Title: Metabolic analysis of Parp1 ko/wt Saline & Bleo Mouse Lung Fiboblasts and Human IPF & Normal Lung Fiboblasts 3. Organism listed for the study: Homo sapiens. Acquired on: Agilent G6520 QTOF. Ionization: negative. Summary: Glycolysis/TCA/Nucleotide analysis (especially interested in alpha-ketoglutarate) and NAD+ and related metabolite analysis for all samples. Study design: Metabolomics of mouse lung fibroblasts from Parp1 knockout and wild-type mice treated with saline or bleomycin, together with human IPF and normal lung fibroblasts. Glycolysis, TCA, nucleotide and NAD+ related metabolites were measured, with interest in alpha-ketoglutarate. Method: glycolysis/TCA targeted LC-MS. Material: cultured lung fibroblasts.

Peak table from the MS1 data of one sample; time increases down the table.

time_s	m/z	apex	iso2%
502	347.004	7.9e2	-
502	862.558	7.0e2	-
503	353.227	1.7e3	-
503	349.199	1.5e3	-
503	239.076	7.4e2	-
505	269.247	8.4e2	-
505	293.176	7.1e2	-
505	792.517	6.9e2	-
506	832.513	1.5e3	-
506	256.190	1.1e3	-
506	305.024	8.1e2	-
507	795.536	1.1e3	-
507	150.932	8.0e2	-
507	201.145	6.4e2	-
508	185.015	9.2e2	-
508	223.021	6.7e2	-
508	999.026	6.6e2	-
509	173.113	9.5e2	-
509	185.153	6.2e2	-
510	271.088	7.1e2	-
510	222.133	6.6e2	-
511	284.267	1.3e3	-
511	235.179	1.3e3	-
511	329.181	1.1e3	-
511	783.503	8.4e2	-
511	798.544	7.5e2	-
511	806.501	7.2e2	-
511	768.515	6.2e2	-
512	419.219	1.4e3	55
512	174.989	8.7e2	-
512	298.998	7.7e2	-
512	199.095	6.8e2	-
513	154.946	1.2e3	-
513	293.171	7.1e2	-
513	1036.065	6.0e2	-
514	170.083	1.1e3	-
514	179.056	9.3e2	-
514	182.048	7.1e2	-
514	384.244	6.7e2	-
515	164.036	8.0e2	-
